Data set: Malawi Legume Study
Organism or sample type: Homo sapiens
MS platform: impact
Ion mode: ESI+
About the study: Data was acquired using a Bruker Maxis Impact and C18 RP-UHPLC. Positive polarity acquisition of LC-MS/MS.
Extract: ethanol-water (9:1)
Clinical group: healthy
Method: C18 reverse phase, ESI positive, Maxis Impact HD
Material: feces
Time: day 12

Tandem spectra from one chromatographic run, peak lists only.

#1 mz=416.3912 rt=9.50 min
<mz>80.9469 82.9458 119.0920 133.1043 135.9736 145.0538 147.1210 161.1350 184.8932 185.1077 199.1470 208.9653 211.0347 215.0260 215.1827 222.2469 268.9607 276.2285 284.8194 288.2787 304.1917 368.7963 372.2436 372.9629 384.3284 384.3761 416.3868</mz>
<intensity>4.7 6.3 4.7 7.7 5.4 6.3 6.8 8.7 4.2 5.6 6.1 5.4 5.6 6.6 8.7 4.9 4.7 9.6 4.5 3.8 5.6 4.2 4.2 5.6 4.0 4.2 100.0</intensity>

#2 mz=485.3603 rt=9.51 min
<mz>80.9517 90.9769 102.0735 119.0091 134.0281 147.0527 150.9327 184.8875 216.9142 226.9509 239.8125 251.0078 286.8127 315.1949 316.2248 316.8327 345.2405 412.2900 420.4778 465.2740 482.3128 483.3092 485.3591</mz>
<intensity>13.4 8.3 2.4 9.4 2.6 3.5 2.6 5.0 2.8 3.9 3.3 2.8 2.2 2.8 3.1 3.0 2.6 3.5 2.8 4.4 3.0 4.2 100.0</intensity>

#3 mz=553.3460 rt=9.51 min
<mz>105.0724 111.0479 119.0208 216.9271 298.3486 326.2837 485.3582 486.3617 550.6266 551.6375 553.3513</mz>
<intensity>5.1 5.1 4.7 5.8 15.9 5.7 32.1 11.9 100.0 36.9 8.2</intensity>

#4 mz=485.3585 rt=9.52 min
<mz>80.9469 90.9766 104.9937 119.0082 135.9703 137.0229 147.0566 148.9386 150.9355 184.1148 190.8958 195.0861 251.1651 271.7984 295.9019 299.0697 346.8777 374.9034 408.1667 419.0306 431.3917 442.3307 447.0376 482.3307 482.9927 483.2438 483.2802 485.3581</mz>
<intensity>3.1 4.0 1.6 13.2 3.0 1.2 1.5 2.9 1.3 1.8 1.4 1.4 1.5 1.4 1.4 1.6 1.4 1.4 1.2 2.7 1.6 1.5 1.4 1.2 1.2 1.4 1.6 100.0</intensity>

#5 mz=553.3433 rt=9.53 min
<mz>298.3435 312.2576 485.3574 486.3249 486.3639 497.3589 550.5760 550.6277 551.2578 551.6291</mz>
<intensity>10.1 5.7 45.7 4.2 9.6 4.1 12.3 100.0 4.4 64.3</intensity>

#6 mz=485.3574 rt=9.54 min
<mz>90.9777 91.0371 99.1199 104.9932 119.0098 149.9827 178.0930 255.2356 271.1491 278.1325 284.8189 400.3622 420.8006 421.2254 423.1478 423.2369 464.5127 466.0876 482.3001 482.9937 483.2205 483.3079 485.3576</mz>
<intensity>3.0 3.4 3.0 11.8 19.3 2.3 2.6 2.1 2.8 2.4 3.0 2.9 2.1 2.9 2.4 3.0 2.4 4.2 2.6 2.5 2.6 2.8 100.0</intensity>

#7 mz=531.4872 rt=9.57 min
<mz>90.9766 158.9655 162.9042 182.1909 182.8760 184.8957 190.9096 191.1247 196.0119 197.0760 207.0955 226.9010 226.9496 358.1772 369.0016 392.8884 409.3971 435.3209 435.9864 453.3263 464.2713 488.0426 499.5914 505.3436 512.3508 529.3309 529.3810 531.4841</mz>
<intensity>4.8 18.1 5.3 4.8 8.2 4.1 5.7 4.3 6.6 4.8 4.8 4.6 30.7 6.9 4.3 5.3 5.3 7.3 5.7 5.5 4.3 4.6 6.9 4.3 5.7 5.3 10.5 100.0</intensity>

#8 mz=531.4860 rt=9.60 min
<mz>90.9765 113.0659 133.0861 158.9645 161.0196 184.9884 190.8872 200.9521 226.9092 226.9510 228.9611 266.7959 283.2077 284.2793 290.8069 337.0671 362.9318 362.9824 418.7848 448.1238 467.0069 493.0017 510.5133 511.4722 519.2351 529.2699 529.3839 531.4870</mz>
<intensity>6.2 1.2 1.7 7.5 0.9 1.0 1.6 1.0 1.4 22.4 1.5 1.2 0.9 1.3 1.0 0.9 3.2 1.1 1.1 1.2 1.0 1.0 1.2 0.9 1.1 1.5 3.7 100.0</intensity>

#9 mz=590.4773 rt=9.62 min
<mz>80.9482 90.9777 142.9385 193.0058 216.9223 233.0929 241.0432 242.2867 284.9102 310.3127 322.9888 333.2775 336.9955 341.0971 348.2509 352.8082 352.8994 421.2184 434.2928 437.8789 547.0136 587.3874 587.5137 587.5500 588.3870 588.4258 588.5473 590.4750</mz>
<intensity>27.7 13.2 10.2 7.1 9.2 8.6 6.8 7.4 7.4 8.3 12.0 7.7 6.8 8.3 16.9 12.0 20.0 7.4 7.1 8.9 10.2 8.3 51.1 92.3 16.6 13.2 28.9 100.0</intensity>

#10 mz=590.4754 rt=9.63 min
<mz>80.9465 90.9780 149.1064 158.9634 184.8938 216.9241 226.9481 255.2102 258.8453 258.8966 276.8966 282.2369 348.2733 352.8847 410.8017 412.3353 429.2899 520.2928 525.3738 547.6292 586.9564 587.5009 587.5482 588.3914 588.4551 588.5515 588.8758 590.4745</mz>
<intensity>3.4 7.3 4.3 4.3 4.0 6.1 7.2 4.4 3.4 4.4 4.0 3.9 4.3 6.5 3.7 4.0 4.2 4.0 4.4 3.8 4.8 17.1 64.2 7.2 4.7 27.1 7.8 100.0</intensity>

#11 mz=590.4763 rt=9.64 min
<mz>90.9779 154.9548 158.9632 159.1215 190.9039 216.9046 216.9263 226.9511 246.0609 295.9495 348.2525 352.8888 355.7942 376.9622 419.8806 456.8368 520.2917 524.8253 525.3849 542.9108 587.4418 587.5491 588.3843 588.4561 588.4904 588.5468 588.8955 590.4743</mz>
<intensity>9.1 4.4 4.7 3.8 6.4 4.3 5.3 19.0 4.7 3.9 4.4 4.3 4.2 4.4 6.1 3.9 3.6 6.2 7.1 4.5 7.0 57.8 7.8 7.0 12.3 33.1 6.9 100.0</intensity>

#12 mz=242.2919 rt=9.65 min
<mz>85.1010 107.9682 115.9702 133.9758 184.8876 206.1872</mz>
<intensity>100.0 63.2 38.2 27.6 56.6 26.3</intensity>

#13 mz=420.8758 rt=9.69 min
<mz>80.9506 90.9771 121.1068 146.9834 158.9631 191.0688 216.0964 216.9211 221.0505 222.9828 226.9525 249.1516 292.1263 301.8301 306.9779 321.1445 322.1460 322.2092 350.9957 352.8888 354.9644 362.8765 376.9323 377.2230 378.9535 419.2107 419.2838 419.3456</mz>
<intensity>16.3 33.3 39.0 79.7 17.9 16.3 16.3 100.0 26.0 20.3 95.9 22.0 16.3 17.1 17.1 77.3 21.2 16.3 22.0 28.5 26.0 20.3 17.1 39.8 15.4 17.9 38.2 17.9</intensity>

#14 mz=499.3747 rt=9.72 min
<mz>90.9772 125.0210 132.9991 133.0254 134.0242 135.1001 145.0864 147.0452 158.9613 184.8950 203.1242 226.9525 247.0474 252.8733 266.1101 272.1718 329.2502 362.9236 363.9445 366.0995 411.3155 428.9644 430.9142 441.2625 459.0211 480.1454 496.4789 499.3747</mz>
<intensity>16.6 7.3 6.4 47.0 8.3 10.2 17.6 9.6 42.5 10.2 7.7 100.0 12.1 6.4 9.6 8.6 8.3 17.2 8.0 7.3 7.3 7.0 8.3 7.0 10.2 8.3 9.9 76.7</intensity>

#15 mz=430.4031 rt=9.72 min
<mz>90.9761 91.0562 92.9794 125.1344 135.1180 136.1183 149.1376 158.9637 165.0916 173.1264 191.0903 198.9910 215.1816 226.9082 226.9507 256.2133 258.0549 291.2482 302.0065 305.2114 340.1172 347.0820 360.2419 397.3858 414.9324 418.2964 428.3117 430.4032</mz>
<intensity>32.0 4.6 5.2 7.0 7.8 6.3 6.8 21.8 12.2 5.7 4.4 5.9 8.7 5.4 100.0 6.5 8.9 4.8 4.8 6.1 5.9 4.8 5.2 4.6 7.0 7.4 5.0 90.9</intensity>

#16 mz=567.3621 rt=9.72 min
<mz>83.0866 109.1056 133.0167 158.9640 175.0409 193.0525 196.1275 197.1303 210.0966 226.9536 227.9658 237.1133 253.0291 285.2320 285.3072 298.0106 300.2742 310.3120 329.2532 343.2137 358.2924 430.9154 499.3729 500.3786 500.9875 501.3928 528.9751 564.5997</mz>
<intensity>6.3 5.6 10.5 11.5 7.6 6.3 8.5 5.4 8.1 22.4 5.9 6.1 5.9 9.3 9.5 6.6 7.3 7.1 5.9 6.8 7.8 10.5 100.0 39.0 7.1 9.5 6.6 7.3</intensity>

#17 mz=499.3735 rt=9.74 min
<mz>90.9814 101.0758 119.0103 132.9969 133.0225 134.0275 158.9652 159.9663 226.9534 233.0260 235.0517 242.8542 242.9836 252.8794 264.2740 284.8102 291.1160 294.9480 342.0117 351.1794 360.1505 362.9396 411.3133 412.3364 430.9343 496.4991 497.3365 499.3711</mz>
<intensity>4.9 6.4 4.2 5.4 44.7 4.9 21.5 7.2 44.9 4.2 4.9 4.4 4.4 4.2 4.7 13.8 5.9 16.5 5.4 4.4 5.2 11.9 11.1 6.4 8.1 5.4 7.7 100.0</intensity>

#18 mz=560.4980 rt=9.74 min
<mz>90.9772 135.0074 158.9661 218.9192 226.9590 240.2651 254.9468 295.1540 319.1315 321.1462 321.2423 322.3559 347.1774 355.1595 390.9474 415.0031 427.2761 432.9913 446.8914 459.3808 473.2168 490.2465 490.9528 499.3802 542.4940 557.3435 557.5756 560.5020</mz>
<intensity>15.1 5.5 22.8 6.4 12.7 4.3 3.4 4.5 4.8 4.1 3.4 3.7 4.1 5.7 3.4 3.9 3.6 3.9 3.4 4.6 3.9 3.6 3.6 3.6 5.0 3.6 3.4 100.0</intensity>

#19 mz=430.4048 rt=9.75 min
<mz>90.9772 110.1064 119.0841 123.1191 135.1139 138.1326 150.1334 158.9639 159.1201 161.1318 184.8973 187.1522 205.2145 215.1827 226.9522 227.9516 243.2078 397.3712 409.2946 428.2304 428.2976 430.4042</mz>
<intensity>8.2 1.6 2.4 1.8 2.1 1.6 1.7 6.0 2.0 1.9 1.6 1.6 1.6 2.3 37.5 3.0 2.3 3.2 1.7 1.7 1.8 100.0</intensity>

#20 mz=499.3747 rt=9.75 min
<mz>87.0444 89.1199 90.9752 101.0569 119.0065 132.9835 133.0009 133.0242 134.0284 158.9640 179.1444 226.9494 252.8718 253.0515 285.8216 295.1547 296.8419 302.3609 360.1603 362.9263 408.2520 457.2943 459.3560 460.9891 496.3169 496.5838 497.2449 499.3749</mz>
<intensity>6.9 9.9 11.7 6.3 11.4 6.6 7.2 22.8 12.6 52.5 7.8 42.0 10.2 8.7 9.0 8.1 8.4 8.4 7.5 22.2 7.2 8.7 6.0 7.8 7.8 6.6 8.7 100.0</intensity>

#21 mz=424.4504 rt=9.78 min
<mz>90.9556 90.9764 158.9634 190.1783 190.8827 190.9082 191.9054 200.1844 200.2060 208.9088 223.0950 227.9565 228.2272 231.0588 255.0639 286.1024 290.9477 300.9453 314.9631 317.1086 340.3651 354.9820 358.9435 421.2305 422.2942 422.4231 422.4518 424.4500</mz>
<intensity>1.6 13.0 1.8 2.9 2.2 2.5 2.4 2.5 3.4 1.8 2.3 2.0 2.7 1.9 1.9 2.6 1.9 1.7 1.5 2.5 1.8 2.6 1.6 1.6 1.5 2.2 1.9 100.0</intensity>

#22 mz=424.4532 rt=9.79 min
<mz>90.9780 123.0396 132.9958 148.0107 158.9637 172.1697 173.1719 188.9009 200.2008 212.0459 218.8951 218.9201 223.9863 229.0643 258.8884 286.9822 303.8289 327.3589 355.9828 379.1985 394.0411 395.0653 419.2745 422.0445 422.2425 422.4258 422.4559 424.4505</mz>
<intensity>14.9 2.1 3.8 2.7 1.9 5.2 3.6 2.4 3.4 3.4 2.7 3.1 2.9 3.2 2.7 2.9 3.5 2.6 2.1 2.8 2.1 2.4 2.1 2.5 6.2 3.2 3.5 100.0</intensity>

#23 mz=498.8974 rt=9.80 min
<mz>90.9773 101.0723 104.9791 104.9938 119.0073 156.9883 158.9666 161.0225 184.8909 188.0865 226.9541 228.9374 244.2098 252.8846 295.9576 304.8737 317.0643 317.8468 333.0137 339.1551 352.9077 428.8944 438.2185 446.2716 457.2025 457.2780 496.3697 496.8409</mz>
<intensity>47.8 7.6 6.7 15.2 6.5 6.7 20.5 6.2 6.2 8.8 100.0 6.2 4.7 7.6 8.2 6.2 6.2 6.2 6.5 6.5 8.5 7.6 9.1 5.0 6.7 12.9 5.6 6.2</intensity>

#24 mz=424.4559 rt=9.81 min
<mz>80.9313 90.9764 109.0890 120.9890 137.0564 140.0711 146.9986 149.1329 190.9112 200.2059 201.1770 210.9870 227.9591 258.8842 285.2979 286.9886 288.9173 295.1575 321.1523 327.1983 347.1285 365.1421 408.3109 412.2771 422.2356 422.3014 422.4373</mz>
<intensity>28.0 100.0 22.7 40.0 24.0 45.3 37.3 32.0 28.0 37.3 33.3 26.7 22.7 36.0 25.3 52.0 33.3 46.7 44.0 28.0 25.3 38.7 46.7 30.7 62.7 26.7 60.0</intensity>

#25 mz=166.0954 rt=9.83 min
<mz>120.9773 124.0865 125.0813 166.0992</mz>
<intensity>5.2 56.4 13.3 100.0</intensity>

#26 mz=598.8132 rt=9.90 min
<mz>90.9757 158.9646 216.9269 226.9532 227.9560 255.1077 257.9120 268.9621 282.2788 283.2628 294.9406 295.8990 295.9579 317.8894 318.9844 327.0423 329.2014 339.1151 355.0783 362.9258 365.0266 430.9185 430.9703 437.1404 465.0646 532.4792 554.9618 596.5935</mz>
<intensity>10.9 25.9 10.2 100.0 5.9 8.1 5.5 6.4 5.1 4.7 24.3 4.9 7.9 5.3 5.5 6.6 5.7 5.1 6.8 35.8 5.3 14.0 6.0 4.9 6.2 6.8 5.3 6.8</intensity>

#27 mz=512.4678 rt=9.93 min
<mz>90.9706 107.9697 128.9558 130.8637 140.1331 140.9733 147.0386 148.0435 158.9672 170.9445 184.8933 226.9521 243.9423 256.2619 258.9128 277.0042 282.2853 307.1061 344.9373 374.9252 378.2285 398.0508 442.9286 443.0453 469.3233 472.9417 492.9654 510.5759</mz>
<intensity>27.2 29.0 32.4 14.9 24.6 18.4 100.0 24.6 22.8 14.9 16.7 29.8 16.7 15.8 30.7 16.7 20.2 21.1 15.8 15.8 22.8 24.6 36.8 21.9 16.7 26.3 16.7 32.4</intensity>

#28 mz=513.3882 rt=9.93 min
<mz>80.9497 140.1454 147.0411 148.0419 157.1015 158.9641 177.0164 177.1262 188.0539 226.9507 243.9411 252.8754 255.2579 305.9967 309.9994 311.9378 312.7924 327.1834 341.2003 359.3000 399.9464 411.3281 442.9742 446.9876 452.2327 471.9991 511.2685 513.3911</mz>
<intensity>3.0 3.6 12.2 3.9 5.1 6.7 3.4 2.7 2.8 3.4 2.6 3.4 3.6 3.5 5.1 3.0 2.6 2.6 2.6 2.4 4.8 9.1 2.6 2.8 3.5 4.0 2.6 100.0</intensity>

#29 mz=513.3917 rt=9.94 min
<mz>80.9516 90.9767 107.9668 115.0824 124.1110 140.1467 147.0395 149.0562 158.9686 177.1198 184.8810 226.9540 233.1742 243.9459 250.1797 253.9635 256.2668 279.1522 309.1420 375.2496 379.2808 422.2057 447.9068 450.4473 468.9656 469.3199 501.2188 513.3879</mz>
<intensity>3.1 6.2 4.2 4.6 2.8 3.7 18.3 3.1 5.1 3.4 3.3 7.2 3.0 7.4 2.7 2.7 5.6 3.5 3.7 2.9 3.4 3.8 5.4 4.2 2.9 3.5 4.0 100.0</intensity>

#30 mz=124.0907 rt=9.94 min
<mz>83.0612 84.0804 110.0844 124.0880</mz>
<intensity>1.8 1.3 0.8 100.0</intensity>

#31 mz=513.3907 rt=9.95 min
<mz>89.0555 95.0825 128.9485 133.9742 147.0400 175.0730 198.9979 210.1273 226.9529 271.2578 276.9548 283.2726 292.9296 309.9851 311.0059 331.9123 377.0973 378.8782 379.9172 382.0254 411.3315 412.3379 446.8040 470.9992 472.8898 507.0598 511.2918 513.3913</mz>
<intensity>5.3 3.6 3.8 5.0 41.7 4.2 4.4 5.6 8.2 4.5 5.3 4.5 4.7 3.9 4.1 4.2 5.0 3.8 3.8 3.8 5.8 4.1 3.9 3.9 4.1 4.2 4.1 100.0</intensity>

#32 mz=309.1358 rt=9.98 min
<mz>90.9594 131.0848 140.1294 149.0424 165.0540 172.9782 172.9929 174.9972 179.1096 189.0596 270.9562 284.3410 307.1263 309.1322</mz>
<intensity>2.5 3.7 4.0 3.2 3.9 7.4 6.9 3.7 4.3 3.2 3.9 5.1 5.1 100.0</intensity>

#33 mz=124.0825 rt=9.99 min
<mz>83.0665 110.0871 116.9745</mz>
<intensity>100.0 87.1 58.1</intensity>

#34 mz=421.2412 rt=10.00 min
<mz>80.9471 90.9693 164.0861 174.1564 202.9874 216.9191 216.9727 217.0498 217.9203 218.9214 226.9530 237.1157 286.9896 321.1407 354.9774 357.1279 361.0378 374.9616 383.0078 404.1767 406.3223 418.9860 419.2501 419.2717 419.3724</mz>
<intensity>15.1 17.0 17.6 15.7 15.7 20.7 10.1 15.7 13.2 20.7 71.0 13.2 11.3 100.0 11.3 11.9 12.6 13.8 13.2 10.1 11.3 18.2 16.4 17.0 22.6</intensity>

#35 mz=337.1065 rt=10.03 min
<mz>132.9910 136.9362 157.1283 166.0826 261.1551 264.3147 310.2653 335.0157 335.1848 337.1035</mz>
<intensity>10.6 3.3 3.4 2.6 2.1 3.0 4.0 2.3 4.3 100.0</intensity>

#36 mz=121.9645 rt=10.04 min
<mz>105.0492 121.9669</mz>
<intensity>6.8 100.0</intensity>

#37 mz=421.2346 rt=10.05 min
<mz>76.9263 80.9460 90.9679 132.9561 137.1302 148.9849 158.9679 178.0487 186.9583 191.0249 216.9245 221.0548 226.9568 284.9674 285.8141 314.2174 321.1434 322.1351 336.9857 350.9485 355.9921 357.2002 368.3696 373.0586 378.1782 419.3495 421.2310</mz>
<intensity>10.9 9.7 5.5 7.0 4.9 5.8 6.1 5.8 6.7 9.7 10.6 12.2 9.1 4.9 12.8 6.4 14.0 7.3 6.1 5.2 7.6 8.2 5.2 5.8 8.2 9.4 100.0</intensity>

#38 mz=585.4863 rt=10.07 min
<mz>174.0964 195.9703 244.8400 284.8102 303.9617 327.0127 352.9075 415.0275 417.9208 438.4718 447.3377 514.3101 516.9827 518.1702 519.9788 521.0107 541.9839 543.4812 546.9661 554.3599 566.4769 582.2812 582.3854 582.4467 582.8640 583.2859 583.3813 585.4804</mz>
<intensity>2.3 2.8 2.4 2.3 2.3 2.3 2.2 3.4 2.3 2.7 3.5 2.6 6.6 2.7 2.3 2.8 2.8 2.6 2.8 2.6 2.9 4.9 2.9 5.2 8.2 3.2 9.2 100.0</intensity>

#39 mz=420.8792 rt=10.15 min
<mz>90.9755 158.9661 216.9193 218.0682 218.9210 219.0095 219.0797 221.0067 221.0544 226.8896 226.9546 321.1506 322.1502 338.1164 343.2538 350.9674 353.1170 353.3219 357.2079 398.9856 406.3218 419.2410 419.2718</mz>
<intensity>54.7 40.0 29.3 22.7 58.6 26.7 40.0 21.3 48.0 22.7 100.0 49.3 25.3 24.0 44.0 24.0 26.7 28.0 53.3 30.7 29.3 26.7 44.0</intensity>

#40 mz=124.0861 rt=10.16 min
<mz>83.0616 84.0631 107.1444 119.9389 124.0874</mz>
<intensity>1.6 0.5 0.9 0.7 100.0</intensity>

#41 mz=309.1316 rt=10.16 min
<mz>90.9775 172.9824 174.0294 198.0241 228.1872 235.0300 241.0413 249.1139 307.1205 309.1333</mz>
<intensity>12.4 9.8 5.4 4.6 3.6 5.0 3.8 4.8 6.3 100.0</intensity>

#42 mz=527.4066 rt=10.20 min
<mz>90.9792 133.0319 135.1143 156.9883 158.9359 158.9631 161.0546 184.8900 187.0734 190.9113 190.9692 191.8979 200.9537 226.9551 241.0834 256.9744 265.2540 284.2969 358.9478 362.9291 390.9532 392.9723 437.0167 460.0514 481.9998 525.2515 525.3480 527.4070</mz>
<intensity>23.0 6.3 6.9 14.8 10.8 21.2 9.0 10.6 10.3 5.3 6.3 6.1 9.3 100.0 5.8 8.2 7.4 9.8 5.3 20.6 6.6 6.1 5.6 7.9 5.8 7.9 11.4 54.0</intensity>

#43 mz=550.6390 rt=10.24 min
<mz>107.9682 158.9611 226.9546 227.0384 252.2679 276.9527 278.9906 286.9744 291.0474 298.3483 299.3271 302.2217 317.2182 333.2295 345.2386 346.9820 410.4763 413.2306 416.8322 417.2405 445.2339 480.1912 482.9538 482.9980 501.2872 507.4243 533.9749 548.9760</mz>
<intensity>21.8 29.9 69.0 21.8 26.4 40.2 26.4 37.9 20.7 100.0 23.0 24.1 35.6 31.0 37.9 25.3 24.1 26.4 25.3 20.7 32.2 24.1 37.9 32.2 24.1 25.3 26.4 21.8</intensity>

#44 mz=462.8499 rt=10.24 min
<mz>90.9500 90.9771 120.9883 158.9650 160.9744 175.0177 188.0697 190.9727 226.9509 227.9574 228.9756 254.9920 256.9561 280.9445 284.0000 311.1361 324.9926 346.9781 347.1824 377.0045 396.2297 398.9554 407.2244 418.1954 444.3112 458.8571 460.3316 461.2684</mz>
<intensity>7.2 61.1 17.0 100.0 5.8 6.9 6.3 10.1 89.4 7.5 5.8 6.9 5.5 5.5 5.5 5.8 5.5 6.3 6.1 6.1 6.1 7.2 5.5 5.5 6.9 5.5 6.1 7.5</intensity>

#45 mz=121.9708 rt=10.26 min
<mz>83.0601 94.0686</mz>
<intensity>76.2 100.0</intensity>

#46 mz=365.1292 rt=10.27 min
<mz>90.9778 91.9772 149.0636 158.9653 159.9787 160.9677 226.0080 226.9086 226.9517 227.0714 249.1631 264.0656 278.1689 296.8647 298.1733 322.9729 363.2122 363.2447</mz>
<intensity>38.2 6.7 11.2 77.9 11.6 7.1 10.5 6.4 100.0 7.1 6.4 12.4 6.4 6.0 12.7 7.5 7.9 7.1</intensity>

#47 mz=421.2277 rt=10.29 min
<mz>80.9485 90.9758 133.9918 146.9807 158.9434 158.9645 172.9842 203.0446 216.9243 218.9229 218.9970 226.9569 231.0092 286.9832 288.9568 321.1472 322.1273 351.0796 358.9387 362.9814 372.9704 419.1995 419.2861 421.2307</mz>
<intensity>22.6 19.2 7.7 5.0 7.4 7.1 5.6 14.6 7.1 7.1 7.4 5.6 9.0 5.6 7.1 15.2 8.1 6.2 6.8 7.4 9.9 5.3 6.8 100.0</intensity>

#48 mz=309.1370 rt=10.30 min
<mz>90.9755 158.9598 165.0494 175.0161 195.1022 233.0779 242.0223 307.0799 307.1982 307.2625</mz>
<intensity>94.5 54.5 40.0 49.1 29.1 65.4 38.2 43.6 100.0 61.8</intensity>

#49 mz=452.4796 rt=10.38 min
<mz>90.9774 96.9513 140.1339 158.9600 187.0359 200.2016 216.9202 228.2345 242.2882 285.3194 292.2029 309.1748 317.2163 347.1684 352.3397 361.2610 369.3872 384.0077 410.2924 446.9374 450.3145 450.4053 452.4851</mz>
<intensity>17.9 8.9 5.9 6.7 11.2 6.4 7.5 7.3 5.6 11.2 5.3 5.0 10.1 4.7 9.8 5.0 4.7 4.7 4.7 6.4 14.5 5.6 100.0</intensity>

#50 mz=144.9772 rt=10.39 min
<mz>121.9675 123.9655 131.9646</mz>
<intensity>100.0 5.8 11.2</intensity>

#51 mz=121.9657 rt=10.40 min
<mz>80.9386 81.5702 121.9671</mz>
<intensity>4.9 8.0 100.0</intensity>
